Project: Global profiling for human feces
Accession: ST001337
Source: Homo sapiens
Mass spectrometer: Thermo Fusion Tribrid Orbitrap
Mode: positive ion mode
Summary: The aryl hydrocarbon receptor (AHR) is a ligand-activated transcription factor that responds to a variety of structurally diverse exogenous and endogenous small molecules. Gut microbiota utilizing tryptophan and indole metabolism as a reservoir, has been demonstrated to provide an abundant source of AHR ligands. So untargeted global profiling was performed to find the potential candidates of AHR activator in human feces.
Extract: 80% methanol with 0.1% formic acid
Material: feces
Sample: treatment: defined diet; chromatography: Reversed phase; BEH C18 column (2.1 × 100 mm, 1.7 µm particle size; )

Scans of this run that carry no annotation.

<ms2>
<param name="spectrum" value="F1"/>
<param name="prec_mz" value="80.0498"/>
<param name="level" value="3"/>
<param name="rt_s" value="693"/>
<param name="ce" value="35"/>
<mz_array>50.270 53.039 80.050</mz_array>
<intensity_array>1003 2035 10000</intensity_array>
</ms2>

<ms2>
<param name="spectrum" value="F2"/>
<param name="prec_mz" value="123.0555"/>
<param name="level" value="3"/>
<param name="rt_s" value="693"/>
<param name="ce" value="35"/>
<mz_array>60.987 66.055 80.049 98.229 123.055</mz_array>
<intensity_array>3528 4209 10000 4016 4678</intensity_array>
</ms2>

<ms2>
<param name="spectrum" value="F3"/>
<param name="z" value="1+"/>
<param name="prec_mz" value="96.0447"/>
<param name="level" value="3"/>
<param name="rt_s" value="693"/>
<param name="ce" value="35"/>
<mz_array>50.205 53.171 55.160 59.962 59.998 61.607 65.872 67.174 67.206 67.254 75.796 78.430 78.657 80.361 82.410 91.590 96.044</mz_array>
<intensity_array>3899 4170 3577 3979 3855 3579 3672 3508 3323 3767 3762 3933 4172 4504 3857 3501 10000</intensity_array>
</ms2>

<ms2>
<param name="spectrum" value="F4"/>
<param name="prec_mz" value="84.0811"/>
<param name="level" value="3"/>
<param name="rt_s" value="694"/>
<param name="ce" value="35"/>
<mz_array>55.055 56.050 67.055 82.065 84.081</mz_array>
<intensity_array>806 5166 315 527 10000</intensity_array>
</ms2>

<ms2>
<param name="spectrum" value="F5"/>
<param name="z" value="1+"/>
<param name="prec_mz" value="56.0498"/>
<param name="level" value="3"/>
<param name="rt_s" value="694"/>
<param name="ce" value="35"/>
<mz_array>50.982 51.471 52.116</mz_array>
<intensity_array>8668 8281 10000</intensity_array>
</ms2>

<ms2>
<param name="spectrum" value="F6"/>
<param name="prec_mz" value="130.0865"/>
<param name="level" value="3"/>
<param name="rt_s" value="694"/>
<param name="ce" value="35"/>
<mz_array>56.198 110.276</mz_array>
<intensity_array>8983 10000</intensity_array>
</ms2>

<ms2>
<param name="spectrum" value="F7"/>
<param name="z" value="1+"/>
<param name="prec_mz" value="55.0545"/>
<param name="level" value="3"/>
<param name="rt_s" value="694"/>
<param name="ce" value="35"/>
<mz_array>50.372 50.409 52.042 53.252</mz_array>
<intensity_array>8477 7754 8203 10000</intensity_array>
</ms2>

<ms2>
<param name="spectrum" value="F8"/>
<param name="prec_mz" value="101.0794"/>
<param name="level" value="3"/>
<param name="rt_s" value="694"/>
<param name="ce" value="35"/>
<mz_array>51.209 75.193 87.017</mz_array>
<intensity_array>10000 9658 8804</intensity_array>
</ms2>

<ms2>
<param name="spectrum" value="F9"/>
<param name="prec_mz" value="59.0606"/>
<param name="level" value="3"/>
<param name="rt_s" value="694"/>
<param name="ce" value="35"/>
<mz_array>53.489 53.871 54.785 57.062</mz_array>
<intensity_array>8728 8392 8339 10000</intensity_array>
</ms2>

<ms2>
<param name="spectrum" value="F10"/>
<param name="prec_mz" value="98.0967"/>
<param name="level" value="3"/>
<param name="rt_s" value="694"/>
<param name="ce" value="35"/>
<mz_array>57.400 61.745 70.066 98.097</mz_array>
<intensity_array>2690 2576 6182 10000</intensity_array>
</ms2>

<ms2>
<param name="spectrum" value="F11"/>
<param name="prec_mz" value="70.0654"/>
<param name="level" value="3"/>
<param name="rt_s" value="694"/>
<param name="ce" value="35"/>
<mz_array>50.308 50.649 51.982 52.979 53.030 54.367 56.088 58.789 61.018 64.036 66.918 68.318 70.066</mz_array>
<intensity_array>7012 8735 8511 10000 7432 7715 9497 7939 6997 7383 7480 8071 9888</intensity_array>
</ms2>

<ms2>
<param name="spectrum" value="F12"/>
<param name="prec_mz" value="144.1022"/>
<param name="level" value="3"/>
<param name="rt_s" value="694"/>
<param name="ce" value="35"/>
<mz_array>53.728 55.766 59.018 59.437 63.738 63.934 67.706 68.828 69.113 78.487 81.410 88.691 89.169 92.430 93.074 95.231 99.899 101.100 107.282 110.952 113.031 114.543 138.423</mz_array>
<intensity_array>9590 8242 8340 9526 9380 10000 8223 9331 9126 9277 9634 8604 8511 8545 8774 8540 7192 8701 8721 9692 9058 8267 8364</intensity_array>
</ms2>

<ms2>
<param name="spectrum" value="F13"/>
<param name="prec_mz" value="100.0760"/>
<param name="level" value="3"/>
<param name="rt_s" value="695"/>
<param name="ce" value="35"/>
<mz_array>56.050 73.587 100.076</mz_array>
<intensity_array>4675 959 10000</intensity_array>
</ms2>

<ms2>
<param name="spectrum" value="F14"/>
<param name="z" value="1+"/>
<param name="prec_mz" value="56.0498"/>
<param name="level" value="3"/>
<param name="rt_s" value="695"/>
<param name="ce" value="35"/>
<mz_array>50.044 52.051 53.278 56.050</mz_array>
<intensity_array>2742 3540 3606 10000</intensity_array>
</ms2>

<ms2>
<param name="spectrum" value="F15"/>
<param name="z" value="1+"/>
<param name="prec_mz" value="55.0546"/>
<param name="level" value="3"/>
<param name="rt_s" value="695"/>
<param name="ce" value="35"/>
<mz_array>50.447 50.523 51.795 51.882</mz_array>
<intensity_array>9740 9436 9884 10000</intensity_array>
</ms2>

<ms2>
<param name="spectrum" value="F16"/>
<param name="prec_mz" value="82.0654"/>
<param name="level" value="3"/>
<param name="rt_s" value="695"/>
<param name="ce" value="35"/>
<mz_array>55.055 82.066</mz_array>
<intensity_array>10000 6094</intensity_array>
</ms2>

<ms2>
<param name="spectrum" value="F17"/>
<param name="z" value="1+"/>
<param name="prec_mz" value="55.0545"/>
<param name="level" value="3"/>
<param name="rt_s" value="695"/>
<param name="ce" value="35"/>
<mz_array>52.173</mz_array>
<intensity_array>10000</intensity_array>
</ms2>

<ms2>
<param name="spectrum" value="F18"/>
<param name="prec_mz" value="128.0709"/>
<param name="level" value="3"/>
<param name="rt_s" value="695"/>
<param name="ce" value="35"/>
<mz_array>51.201 117.752</mz_array>
<intensity_array>10000 8130</intensity_array>
</ms2>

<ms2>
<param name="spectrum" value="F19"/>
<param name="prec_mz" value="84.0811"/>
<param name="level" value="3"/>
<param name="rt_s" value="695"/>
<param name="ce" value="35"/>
<mz_array>59.074 64.210</mz_array>
<intensity_array>9268 10000</intensity_array>
</ms2>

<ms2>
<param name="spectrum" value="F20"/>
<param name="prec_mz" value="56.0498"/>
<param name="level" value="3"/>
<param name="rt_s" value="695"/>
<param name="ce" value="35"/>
<mz_array>50.312 52.604 52.755 53.368</mz_array>
<intensity_array>10000 8770 7876 7871</intensity_array>
</ms2>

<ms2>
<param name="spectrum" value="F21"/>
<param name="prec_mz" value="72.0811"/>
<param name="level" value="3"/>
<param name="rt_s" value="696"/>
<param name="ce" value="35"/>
<mz_array>53.098 55.055 57.058 62.638 70.066 72.081</mz_array>
<intensity_array>838 2025 2776 885 1499 10000</intensity_array>
</ms2>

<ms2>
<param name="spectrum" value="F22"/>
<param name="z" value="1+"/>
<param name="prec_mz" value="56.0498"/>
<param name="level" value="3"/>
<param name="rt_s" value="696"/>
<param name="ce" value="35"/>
<mz_array>54.829 56.049 56.144</mz_array>
<intensity_array>5933 10000 4773</intensity_array>
</ms2>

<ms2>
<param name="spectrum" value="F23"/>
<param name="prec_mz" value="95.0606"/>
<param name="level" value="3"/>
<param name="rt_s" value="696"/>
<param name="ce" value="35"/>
<mz_array>54.034 68.050 81.197 92.255 95.060</mz_array>
<intensity_array>2151 2072 1041 887 10000</intensity_array>
</ms2>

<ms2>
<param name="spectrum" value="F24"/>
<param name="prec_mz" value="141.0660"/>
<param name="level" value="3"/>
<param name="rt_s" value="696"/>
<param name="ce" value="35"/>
<mz_array>95.061 141.066</mz_array>
<intensity_array>10000 6514</intensity_array>
</ms2>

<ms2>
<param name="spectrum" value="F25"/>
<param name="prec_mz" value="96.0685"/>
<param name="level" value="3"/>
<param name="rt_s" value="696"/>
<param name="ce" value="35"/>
<mz_array>54.034 68.050 96.069</mz_array>
<intensity_array>9063 10000 9735</intensity_array>
</ms2>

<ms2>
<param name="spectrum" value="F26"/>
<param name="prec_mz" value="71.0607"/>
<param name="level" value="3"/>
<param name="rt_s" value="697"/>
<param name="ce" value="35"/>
<mz_array>53.884 55.030 56.037 65.964 71.061</mz_array>
<intensity_array>2465 2695 3901 2030 10000</intensity_array>
</ms2>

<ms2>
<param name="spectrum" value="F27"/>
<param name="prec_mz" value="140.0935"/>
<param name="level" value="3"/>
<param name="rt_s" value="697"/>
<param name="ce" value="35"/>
<mz_array>62.950 71.061</mz_array>
<intensity_array>5752 10000</intensity_array>
</ms2>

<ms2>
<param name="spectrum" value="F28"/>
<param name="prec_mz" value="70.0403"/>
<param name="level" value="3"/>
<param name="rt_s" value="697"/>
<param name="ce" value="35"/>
<mz_array>57.841</mz_array>
<intensity_array>10000</intensity_array>
</ms2>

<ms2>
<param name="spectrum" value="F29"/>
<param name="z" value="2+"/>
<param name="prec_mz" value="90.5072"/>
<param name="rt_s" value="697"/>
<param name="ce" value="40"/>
<mz_array>56.965 57.935 67.510 72.081 76.515 77.693 88.005 98.961 107.800 115.964 116.972 120.776 178.276</mz_array>
<intensity_array>6455 10000 2001 7158 1327 1356 3394 1917 1486 5703 1744 1467 2496</intensity_array>
</ms2>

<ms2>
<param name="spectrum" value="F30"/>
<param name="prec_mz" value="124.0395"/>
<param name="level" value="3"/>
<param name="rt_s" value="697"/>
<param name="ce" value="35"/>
<mz_array>65.968 78.034 80.050 84.073 89.747 96.045 99.800 124.039</mz_array>
<intensity_array>568 2737 4265 575 663 1024 603 10000</intensity_array>
</ms2>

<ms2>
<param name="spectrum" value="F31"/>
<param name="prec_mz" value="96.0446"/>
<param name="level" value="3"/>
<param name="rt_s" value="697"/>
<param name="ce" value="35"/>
<mz_array>57.966 68.050 78.034 96.045</mz_array>
<intensity_array>600 1313 1846 10000</intensity_array>
</ms2>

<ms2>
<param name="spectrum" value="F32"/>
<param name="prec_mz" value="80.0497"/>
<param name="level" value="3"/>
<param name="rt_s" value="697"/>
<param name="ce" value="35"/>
<mz_array>53.039 64.857 69.418 71.164 80.050</mz_array>
<intensity_array>1748 256 260 261 10000</intensity_array>
</ms2>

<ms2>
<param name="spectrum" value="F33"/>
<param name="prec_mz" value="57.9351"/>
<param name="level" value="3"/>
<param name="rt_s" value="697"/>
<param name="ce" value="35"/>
<mz_array>50.807 51.445 51.516 53.754 53.793 54.685 55.871</mz_array>
<intensity_array>7538 10000 8635 7985 7573 7364 9803</intensity_array>
</ms2>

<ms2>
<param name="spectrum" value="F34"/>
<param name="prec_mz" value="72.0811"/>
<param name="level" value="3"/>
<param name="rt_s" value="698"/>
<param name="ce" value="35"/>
<mz_array>53.571 55.222 55.448 56.268 56.289 58.672 59.832 60.259 62.115 62.310 63.173 63.897 66.495 66.975 67.986 68.193 68.832</mz_array>
<intensity_array>8398 8823 8750 10000 8320 9312 8335 9941 7520 6890 8042 8662 9966 8164 8804 7261 7959</intensity_array>
</ms2>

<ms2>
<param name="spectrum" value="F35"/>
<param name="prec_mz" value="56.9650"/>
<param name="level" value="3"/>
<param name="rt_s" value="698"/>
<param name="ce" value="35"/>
<mz_array>50.984 51.992 54.503 54.821</mz_array>
<intensity_array>9736 10000 9927 8394</intensity_array>
</ms2>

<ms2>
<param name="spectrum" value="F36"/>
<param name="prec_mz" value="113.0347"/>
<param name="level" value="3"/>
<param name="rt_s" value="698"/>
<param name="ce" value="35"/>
<mz_array>51.269 79.121 89.209 94.789</mz_array>
<intensity_array>8628 9775 10000 9648</intensity_array>
</ms2>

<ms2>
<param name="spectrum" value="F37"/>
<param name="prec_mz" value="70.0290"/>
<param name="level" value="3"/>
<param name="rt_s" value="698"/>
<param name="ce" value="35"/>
<mz_array>50.814 70.030</mz_array>
<intensity_array>8481 10000</intensity_array>
</ms2>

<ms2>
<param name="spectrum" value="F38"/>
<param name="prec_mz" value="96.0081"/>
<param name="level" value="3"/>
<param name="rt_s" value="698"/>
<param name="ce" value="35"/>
<mz_array>50.855 51.696 52.174 55.380 56.722 58.306 61.708 64.348 64.360 65.209 65.627 66.163 66.799 74.896 77.521 82.651 84.441</mz_array>
<intensity_array>8052 8096 9570 8647 8306 10000 9111 8950 8286 8794 8350 8198 8267 9165 8120 8887 8145</intensity_array>
</ms2>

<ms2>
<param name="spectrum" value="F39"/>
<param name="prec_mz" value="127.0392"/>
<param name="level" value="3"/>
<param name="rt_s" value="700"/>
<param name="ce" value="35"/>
<mz_array>53.397 59.867 100.669 127.039</mz_array>
<intensity_array>749 740 723 10000</intensity_array>
</ms2>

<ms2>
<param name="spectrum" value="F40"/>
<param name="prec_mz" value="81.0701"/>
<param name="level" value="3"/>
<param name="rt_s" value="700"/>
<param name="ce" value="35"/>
<mz_array>52.712 53.039 79.054</mz_array>
<intensity_array>7085 8818 10000</intensity_array>
</ms2>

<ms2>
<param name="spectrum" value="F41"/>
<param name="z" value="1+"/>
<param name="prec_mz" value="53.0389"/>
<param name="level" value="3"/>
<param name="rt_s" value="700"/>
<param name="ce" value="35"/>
<mz_array>50.717 51.024 51.056 51.326</mz_array>
<intensity_array>7588 10000 7212 6631</intensity_array>
</ms2>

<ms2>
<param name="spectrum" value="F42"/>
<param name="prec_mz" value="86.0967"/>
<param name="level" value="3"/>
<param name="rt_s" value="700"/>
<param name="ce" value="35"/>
<mz_array>53.399 53.670 53.867 54.801 54.907 55.883 56.602 60.621 63.811 65.743 66.764 67.210 72.354 73.334 75.893 77.548 77.915 79.086 84.375 86.097</mz_array>
<intensity_array>7627 7896 8101 7852 6787 8325 7495 7686 7456 8813 7764 8110 7949 7393 6714 7617 7715 7827 10000 9404</intensity_array>
</ms2>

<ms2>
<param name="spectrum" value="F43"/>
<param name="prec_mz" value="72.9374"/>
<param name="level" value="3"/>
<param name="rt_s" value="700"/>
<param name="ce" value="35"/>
<mz_array>50.099 50.638 51.451 51.550 54.949 55.240 55.935 58.276 58.584 60.034 64.749 67.224 69.811 72.938</mz_array>
<intensity_array>8159 6831 7622 7417 7598 9429 7681 9902 7007 6914 10000 8130 7241 8481</intensity_array>
</ms2>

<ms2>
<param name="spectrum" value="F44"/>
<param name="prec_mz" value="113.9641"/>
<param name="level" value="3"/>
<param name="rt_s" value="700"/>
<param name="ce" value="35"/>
<mz_array>83.996</mz_array>
<intensity_array>10000</intensity_array>
</ms2>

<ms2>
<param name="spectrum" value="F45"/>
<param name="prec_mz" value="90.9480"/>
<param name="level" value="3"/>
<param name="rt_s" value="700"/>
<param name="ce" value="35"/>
<mz_array>57.116 75.642</mz_array>
<intensity_array>10000 9004</intensity_array>
</ms2>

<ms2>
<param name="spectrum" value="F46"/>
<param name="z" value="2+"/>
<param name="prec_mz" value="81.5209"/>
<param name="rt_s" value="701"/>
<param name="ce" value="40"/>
<mz_array>53.039 55.731 56.965 58.505 67.510 76.516 79.055 91.155 116.812</mz_array>
<intensity_array>1155 307 10000 3850 2058 374 1305 318 342</intensity_array>
</ms2>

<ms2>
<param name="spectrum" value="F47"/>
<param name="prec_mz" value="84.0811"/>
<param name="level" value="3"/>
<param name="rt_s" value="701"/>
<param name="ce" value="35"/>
<mz_array>55.055 56.050 82.065 84.081</mz_array>
<intensity_array>537 4683 504 10000</intensity_array>
</ms2>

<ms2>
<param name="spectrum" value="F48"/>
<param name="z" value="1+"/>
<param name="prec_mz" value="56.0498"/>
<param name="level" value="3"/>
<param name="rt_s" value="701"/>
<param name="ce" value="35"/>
<mz_array>51.362 52.773</mz_array>
<intensity_array>9222 10000</intensity_array>
</ms2>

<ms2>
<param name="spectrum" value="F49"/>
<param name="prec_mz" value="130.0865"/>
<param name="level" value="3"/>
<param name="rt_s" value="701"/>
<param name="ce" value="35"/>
<mz_array>50.929 52.053 53.319 53.698 57.052 58.856 62.275 64.096 65.155 68.638 69.672 72.202 72.729 80.349 88.977 89.274 89.871 92.597 96.120 98.859 105.958 107.106 108.385 110.353 118.494 123.993 124.111 127.488</mz_array>
<intensity_array>7471 9224 7412 8193 7700 7422 7783 6187 7764 8159 7705 9277 8433 10000 6455 7642 5918 7852 7837 8721 7646 7603 8721 7461 7510 6426 7349 8999</intensity_array>
</ms2>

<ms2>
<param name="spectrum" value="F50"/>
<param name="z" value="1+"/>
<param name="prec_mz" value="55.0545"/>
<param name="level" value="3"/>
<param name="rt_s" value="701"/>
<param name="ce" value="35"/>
<mz_array>51.172 52.384 52.719</mz_array>
<intensity_array>8994 9731 10000</intensity_array>
</ms2>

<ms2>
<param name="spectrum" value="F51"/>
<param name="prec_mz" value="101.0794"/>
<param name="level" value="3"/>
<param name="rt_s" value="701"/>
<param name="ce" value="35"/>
<mz_array>51.814 52.592 52.842 53.343 56.783 57.627 61.493 70.789 71.358 74.927 78.408 79.379 79.581 79.704 84.106 84.759 84.899 91.235 91.623</mz_array>
<intensity_array>8369 8745 8877 8511 8135 9888 8569 9839 10000 9941 8076 8809 9873 8115 9580 8438 7710 9219 7974</intensity_array>
</ms2>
